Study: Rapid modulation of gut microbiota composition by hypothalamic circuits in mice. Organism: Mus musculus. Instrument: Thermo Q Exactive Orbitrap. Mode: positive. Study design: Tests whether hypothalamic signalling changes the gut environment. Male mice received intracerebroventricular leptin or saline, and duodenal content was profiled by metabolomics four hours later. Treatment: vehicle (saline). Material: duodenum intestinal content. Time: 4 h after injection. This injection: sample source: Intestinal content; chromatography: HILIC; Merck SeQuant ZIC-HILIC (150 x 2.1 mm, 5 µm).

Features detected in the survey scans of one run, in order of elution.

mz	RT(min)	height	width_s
413.2028	10.98	2.2e5	10
166.0788	10.98	1.8e5	26
175.1103	10.98	1.6e5	19
158.1174	10.98	1.6e5	39
131.1179	10.98	1.2e5	19
129.0658	10.98	1.1e5	19
93.0447	10.98	1.0e5	54
152.0704	10.98	8.7e4	19
149.0596	10.98	8.5e4	19
161.1071	10.98	8.4e4	23
117.0677	10.98	7.9e4	29
83.0683	10.98	5.5e4	13
189.1232	11.03	1.7e6	13
74.0964	11.03	1.7e6	42
122.0964	11.03	7.1e5	161
133.0316	11.03	6.8e5	35
275.1597	11.03	5.4e5	13
152.0540	11.03	3.8e5	64
188.1028	11.03	3.4e5	13
444.2445	11.03	2.2e5	16
157.1084	11.03	2.2e5	16
246.1445	11.03	2.1e5	16
167.0834	11.03	1.2e5	23
165.0772	11.03	1.1e5	35
130.0497	11.03	9.8e4	16
111.0441	11.03	8.1e4	19
75.0554	11.03	6.4e4	23
229.1544	11.09	1.7e6	19
162.0760	11.09	1.5e6	13
347.1920	11.09	9.4e5	13
215.0694	11.09	8.6e5	13
402.2342	11.09	6.6e5	10
147.1126	11.09	6.4e5	13
203.1388	11.09	5.8e5	22
245.1856	11.09	4.9e5	10
117.0657	11.09	4.9e5	19
129.1046	11.09	4.3e5	51
432.2448	11.09	3.7e5	16
83.0811	11.09	1.7e5	35
155.0686	11.09	1.6e5	51
118.0652	11.09	1.0e5	26
333.1763	11.14	1.6e6	16
90.0775	11.14	1.4e6	13
502.2613	11.14	1.3e6	13
137.0457	11.14	1.2e6	122
213.1231	11.14	8.1e5	13
146.0811	11.14	7.5e5	109
306.1654	11.14	5.5e5	10
388.2185	11.14	4.8e5	10
377.2026	11.14	4.4e5	10
219.1336	11.14	4.1e5	19
276.1550	11.14	3.3e5	19
111.0916	11.14	3.2e5	29
107.0654	11.14	3.2e5	16
138.0486	11.14	3.0e5	38
758.5675	11.14	2.8e5	29
374.2025	11.14	2.7e5	22
375.1868	11.14	2.2e5	16
164.0918	11.14	2.1e5	45
90.0432	11.14	2.0e5	16
786.5979	11.14	1.4e5	26
212.0951	11.14	1.1e5	13
241.1543	11.20	1.5e6	32
90.0587	11.20	1.2e6	16
90.0512	11.20	1.0e6	19
90.0597	11.20	7.4e5	13
67.0418	11.20	6.5e5	112
90.0608	11.20	5.6e5	19
239.1023	11.20	5.2e5	13
121.0841	11.20	3.8e5	45
116.0732	11.20	1.7e5	39
158.0679	11.20	1.4e5	48
132.0590	11.25	1.0e6	13
132.0943	11.25	8.0e5	16
132.0659	11.25	8.0e5	35
66.0340	11.25	3.6e5	575
144.0806	11.25	2.6e5	42
126.0548	11.25	1.8e5	38
249.1552	11.25	1.5e5	16
114.0550	11.25	1.5e5	45
98.0600	11.25	1.1e5	54
104.0528	11.25	1.0e5	35
96.0573	11.25	1.0e5	35
87.0785	11.30	1.1e6	13
285.1275	11.30	1.0e6	13
115.0503	11.30	4.0e5	13
495.3284	11.30	3.0e5	13
90.0479	11.30	1.7e5	19
103.0542	11.30	1.6e5	54
175.1073	11.35	4.7e5	22
317.1814	11.35	2.4e5	22
114.0618	11.35	2.1e5	32
130.1086	11.35	1.2e5	221
197.0006	11.35	1.1e5	29
81.0252	11.35	9.3e4	39
182.9851	11.41	4.9e5	35
245.1354	11.41	4.2e5	16
94.0525	11.46	6.1e5	379
133.0317	11.46	4.2e5	58
114.0695	11.46	2.9e5	10
227.1249	11.46	2.6e5	16
133.0989	11.46	1.1e5	32
93.0448	11.46	9.2e4	119
84.0444	11.52	3.5e5	10
118.0651	11.52	1.0e5	32
96.0444	11.52	7.8e4	119
349.9807	11.57	1.6e6	10
122.0713	11.57	8.2e5	16
144.0477	11.57	3.9e5	13
90.0326	11.57	2.2e5	26
156.9637	11.57	1.1e5	26
155.0687	11.57	8.2e4	32
240.9669	11.62	1.7e6	13
770.8511	11.62	1.3e6	13
308.9542	11.62	1.3e6	13
376.9416	11.62	1.2e6	13
363.9293	11.62	1.0e6	13
106.0393	11.62	1.0e6	13
444.9292	11.62	8.7e5	13
577.9995	11.62	8.6e5	10
91.9799	11.62	8.3e5	19
65.0130	11.62	7.7e5	19
512.9169	11.62	6.4e5	13
90.9738	11.62	5.3e5	19
296.9427	11.62	4.9e5	13
580.9044	11.62	4.4e5	13
432.9177	11.62	3.4e5	13
82.0264	11.62	3.2e5	16
90.9729	11.62	3.1e5	16
716.8788	11.62	2.4e5	13
204.0356	11.62	2.2e5	13
528.0088	11.62	1.9e5	13
164.0293	11.62	1.6e5	13
217.1044	11.62	1.6e5	32
210.0500	11.62	1.2e5	13
139.0946	11.62	1.2e5	51
80.9479	11.62	9.7e4	29
784.8655	11.62	9.7e4	16
105.0460	11.68	9.0e5	13
370.0520	11.68	6.0e5	13
392.0339	11.68	5.5e5	13
158.9706	11.68	4.8e5	13
105.0376	11.68	4.2e5	16
90.9797	11.68	4.1e5	13
105.0707	11.68	3.9e5	13
129.0658	11.68	3.5e5	16
105.0131	11.68	3.4e5	26
460.0213	11.68	3.3e5	13
90.9996	11.68	2.1e5	16
132.0083	11.68	2.0e5	16
159.0185	11.68	1.9e5	16
227.0416	11.68	1.3e5	16
177.0746	11.68	1.2e5	19
101.0598	11.68	8.6e4	22
284.9098	11.68	8.6e4	16
148.9933	11.68	7.7e4	64
176.0406	11.68	7.5e4	29
243.9417	11.68	7.4e4	22
121.0647	11.73	5.2e5	29
114.0619	11.73	3.5e5	32
191.1025	11.73	2.3e5	16
272.0229	11.73	9.6e4	19
84.0663	11.73	5.3e4	29
76.0393	11.78	1.5e6	48
230.0956	11.78	1.1e6	13
231.1702	11.78	8.4e5	13
105.0464	11.78	5.5e5	19
252.0774	11.78	4.8e5	10
114.0617	11.78	3.1e5	22
278.2587	11.78	1.3e5	13
177.1021	11.84	1.1e6	64
169.0582	11.84	3.9e5	10
325.0428	11.84	2.3e5	13
347.0248	11.84	2.0e5	10
114.0996	11.84	1.7e5	48
84.0443	11.84	1.0e5	32
180.0865	11.84	9.5e4	38
152.1070	11.84	6.8e4	58
175.9542	11.84	5.9e4	22
160.0756	11.89	6.7e5	106
489.2796	11.89	2.1e5	19
140.0682	11.89	8.4e4	29
178.9926	11.89	7.6e4	22
209.9459	11.89	7.3e4	45
118.0901	11.89	6.1e4	22
329.3239	11.89	5.1e4	68
175.1072	11.94	1.8e5	16
415.3024	11.94	1.6e5	13
653.3978	11.94	1.1e5	13
119.0826	11.94	5.5e4	22
95.0563	11.94	5.3e4	80
107.0604	11.94	5.2e4	90
100.0757	11.99	1.4e6	22
177.0246	11.99	1.2e6	10
191.1025	11.99	1.0e6	13
150.0137	11.99	1.0e6	13
117.0658	11.99	7.7e5	26
166.0532	11.99	3.9e5	13
374.2028	11.99	2.4e5	19
173.0784	11.99	1.7e5	119
